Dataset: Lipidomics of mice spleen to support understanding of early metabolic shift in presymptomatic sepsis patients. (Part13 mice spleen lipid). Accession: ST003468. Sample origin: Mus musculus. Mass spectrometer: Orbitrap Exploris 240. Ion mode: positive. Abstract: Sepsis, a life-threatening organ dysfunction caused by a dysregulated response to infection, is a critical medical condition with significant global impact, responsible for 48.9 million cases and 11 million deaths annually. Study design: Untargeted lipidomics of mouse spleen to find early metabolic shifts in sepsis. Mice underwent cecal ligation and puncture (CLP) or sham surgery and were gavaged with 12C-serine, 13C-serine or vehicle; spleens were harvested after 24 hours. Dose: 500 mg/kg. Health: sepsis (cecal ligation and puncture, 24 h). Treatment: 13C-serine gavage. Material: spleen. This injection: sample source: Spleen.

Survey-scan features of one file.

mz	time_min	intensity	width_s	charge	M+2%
1041.301	13.23	2.9e7	4	1	50
1040.300	13.23	2.7e7	4	-	-
636.557	13.23	6.9e6	4	1	-
1027.284	13.23	5.0e6	4	1	54
1026.283	13.23	4.1e6	5	-	-
848.272	13.24	8.4e7	4	1	68
641.512	13.24	4.0e6	5	1	-
624.237	13.25	3.9e6	4	1	49
775.254	13.29	5.0e6	4	-	-
776.252	13.29	4.1e6	5	1	17
774.253	13.30	6.2e6	5	-	-
536.613	13.31	5.5e6	4	1	-
908.239	13.38	9.2e6	4	1	79
1044.204	13.39	2.3e7	5	1	94
1100.267	13.39	1.3e7	5	1	98
748.622	13.40	7.4e6	5	1	16
1072.234	13.40	4.6e6	5	1	91
758.222	13.40	4.1e6	3	-	-
1134.254	13.41	1.4e7	5	1	107
1190.316	13.41	5.6e6	5	1	-
1086.250	13.41	4.3e6	5	1	86
744.206	13.42	1.1e7	3	1	54
780.590	13.42	9.8e6	4	1	14
1194.221	13.42	5.3e6	28	1	108
924.270	13.43	1.0e7	3	1	68
984.237	13.50	7.8e7	4	1	90
1040.299	13.50	2.3e7	4	1	93
786.308	13.50	1.1e7	3	1	56
1026.284	13.50	9.1e6	4	1	79
991.188	13.50	5.9e6	4	1	36
990.183	13.50	5.8e6	4	-	-
1005.166	13.50	5.2e6	4	1	91
989.189	13.50	4.9e6	4	-	-
967.212	13.50	4.1e6	3	-	-
968.210	13.50	4.1e6	3	1	59
1012.268	13.51	1.4e7	4	1	91
924.270	13.54	5.8e7	4	1	80
952.301	13.54	5.7e6	4	1	78
966.317	13.57	3.3e8	3	1	82
1022.380	13.57	1.0e7	3	1	80
994.348	13.57	8.5e6	3	1	72
1014.265	13.57	7.0e6	3	1	33
982.258	13.58	2.2e7	3	1	-
1038.320	13.58	4.3e6	3	1	-
892.298	13.59	4.0e6	4	1	82
835.666	13.61	1.2e7	5	1	20
1146.327	13.62	1.2e9	3	1	109
813.684	13.62	1.1e8	5	1	17
1202.389	13.62	8.3e7	4	1	107
1174.357	13.62	2.0e7	5	1	-
202.078	13.62	1.9e7	5	1	-
1188.368	13.62	1.5e7	5	1	76
1147.158	13.62	8.7e6	3	1	71
1147.495	13.62	8.4e6	3	1	62
1147.461	13.62	7.5e6	3	1	-
780.591	13.62	7.2e6	4	1	-
1148.191	13.62	6.2e6	3	1	-
359.028	13.62	5.6e6	4	1	-
1112.289	13.62	5.6e6	3	-	-
355.070	13.62	4.8e6	5	1	19
1187.353	13.62	4.3e6	5	-	-
299.062	13.62	4.3e6	4	-	-
1167.255	13.63	5.5e6	4	1	-
1147.195	13.63	4.9e6	3	-	-
787.669	13.64	2.9e7	5	1	15
816.648	13.64	7.3e6	6	1	-
1251.284	13.64	4.2e6	14	1	87
809.652	13.64	4.1e6	3	1	-
924.270	13.65	2.4e7	4	1	75
790.632	13.65	4.2e6	4	1	-
758.222	13.66	4.8e7	3	1	57
1134.254	13.66	1.6e7	5	1	109
814.284	13.66	7.0e6	3	1	61
591.496	13.67	1.9e7	4	1	8
1190.311	13.67	1.2e7	4	1	-
1160.003	13.67	8.4e6	3	1	31
586.541	13.67	6.8e6	3	1	7
551.503	13.67	5.9e6	3	1	-
607.470	13.67	5.5e6	3	1	14
663.454	13.67	3.9e6	37	1	-
684.240	13.68	8.1e6	4	1	51
742.281	13.70	8.6e6	3	1	53
1386.193	13.70	4.6e6	5	1	-
617.512	13.71	4.0e6	4	1	12
667.528	13.74	1.1e7	3	1	12
683.501	13.74	4.9e6	3	1	17
922.291	13.75	6.9e7	4	1	86
662.572	13.75	1.5e7	4	1	12
1297.144	13.75	8.4e6	3	1	83
1352.206	13.75	8.1e6	3	1	-
1296.144	13.75	6.2e6	4	-	-
952.301	13.77	6.7e6	6	1	74
981.334	13.77	6.5e6	4	1	48
980.333	13.77	6.5e6	4	-	-
925.271	13.78	5.3e7	3	1	49
638.572	13.78	4.3e6	4	1	14
1058.256	13.81	4.8e6	5	1	94
1176.210	13.84	3.0e7	5	1	-
1236.177	13.84	2.8e7	8	1	-
1232.273	13.84	1.5e7	5	1	-
832.664	13.84	1.3e7	3	1	24
1086.160	13.84	7.7e6	3	1	92
1264.206	13.84	6.1e6	3	-	-
810.682	13.86	2.0e7	3	1	22
1292.240	13.86	1.7e7	4	1	-
1074.288	13.86	1.4e7	3	1	93
1265.207	13.86	7.9e6	3	1	56
815.700	13.86	6.1e6	4	1	20
1278.223	13.86	4.1e6	4	1	-
784.666	13.88	5.4e6	4	1	22
1026.193	13.89	5.8e7	3	1	95
1082.254	13.89	4.4e6	4	1	103
668.595	13.90	1.0e7	3	1	17
628.603	13.90	4.5e6	3	1	21
646.614	13.91	1.9e7	4	1	15
719.702	13.91	5.4e6	4	1	-
1074.287	13.93	1.8e7	4	1	93
1130.349	13.93	9.7e6	5	1	102
1220.346	13.94	8.4e8	4	1	-
1276.408	13.94	7.0e7	4	1	-
202.078	13.94	2.0e7	4	1	-
1248.374	13.94	1.4e7	4	1	-
1262.385	13.94	1.1e7	4	1	-
1243.273	13.94	8.3e6	3	1	44
1118.241	13.94	7.0e6	3	1	46
1241.272	13.94	7.0e6	3	1	-
1221.161	13.94	6.0e6	5	1	-
1116.243	13.94	5.7e6	3	1	-
1221.490	13.94	4.9e6	3	-	-
1172.306	13.94	4.9e6	3	1	92
1261.372	13.94	3.9e6	4	-	-
1190.315	13.95	9.6e6	5	1	-
1134.254	13.95	9.2e6	5	1	101
801.684	13.95	5.9e6	5	1	-
1176.299	13.95	4.1e6	3	1	54
1040.336	13.98	2.5e8	3	1	93
736.543	13.98	1.8e7	64	1	-
1237.178	13.98	1.4e7	4	1	75
1096.399	13.98	1.2e7	3	1	96
1292.240	13.98	1.1e7	3	1	-
1236.176	13.98	1.0e7	3	-	-
818.225	13.98	7.5e6	3	1	54
1068.366	13.98	4.3e6	4	1	101
1056.277	14.00	1.3e7	4	1	100
860.326	14.01	1.2e7	3	1	59
1232.273	14.03	2.3e7	4	1	-
1176.210	14.04	8.7e7	4	1	-
1074.288	14.04	1.7e7	5	1	98
1131.350	14.04	8.1e6	5	1	67
1204.239	14.04	6.4e6	5	1	101
1218.256	14.04	4.9e6	4	1	108
1116.243	14.12	6.9e7	4	1	108
1172.306	14.12	1.5e7	4	1	-
1326.228	14.12	8.1e6	17	-	-
1144.273	14.12	5.0e6	4	1	94
1327.228	14.13	1.1e7	18	1	84
1208.296	14.13	6.7e6	3	1	47
1207.300	14.13	5.5e6	3	-	-
1206.303	14.13	4.2e6	3	-	-
996.310	14.14	4.2e7	3	1	93
1176.210	14.16	5.6e7	4	1	-
1232.273	14.16	1.8e7	4	1	-
1204.238	14.16	4.4e6	4	-	-
832.241	14.17	2.5e7	3	1	63
966.226	14.19	2.7e7	4	1	85
816.300	14.19	6.7e6	3	1	72
1294.365	14.21	6.0e8	4	1	-
1350.427	14.21	6.3e7	3	1	-
202.078	14.21	1.2e7	4	1	-
1336.402	14.21	8.8e6	5	1	-
1296.162	14.21	6.0e6	4	1	44
1317.294	14.21	5.9e6	3	1	74
1296.202	14.21	5.9e6	3	1	-
1294.164	14.21	4.2e6	3	1	-
1294.566	14.21	4.1e6	4	1	-
1315.292	14.21	4.0e6	4	1	-
1322.397	14.22	1.5e7	4	1	-
815.700	14.23	1.9e7	5	1	15
619.527	14.27	3.0e7	4	1	9
614.572	14.27	2.1e7	4	1	9
1216.065	14.27	1.5e7	3	1	38
579.535	14.27	9.3e6	4	1	8
635.501	14.27	7.7e6	4	1	16
647.459	14.28	2.4e7	4	1	12
1056.275	14.29	1.6e7	5	1	97
1114.355	14.31	1.9e8	4	1	102
1170.417	14.31	1.2e7	4	1	103
1143.385	14.31	3.9e6	4	1	55
1130.295	14.33	7.6e6	4	1	-
670.611	14.38	2.2e7	5	1	17
630.619	14.38	1.1e7	4	1	16
648.629	14.39	3.9e7	3	1	17
721.718	14.39	1.2e7	3	1	18
812.698	14.41	6.7e6	4	1	22
622.614	14.41	5.0e6	4	1	15
834.680	14.41	4.7e6	4	1	18
934.345	14.42	9.7e6	4	1	71
1266.261	14.43	9.9e6	15	1	-
1206.293	14.43	6.1e6	5	1	-
1383.290	14.44	5.5e6	26	1	89
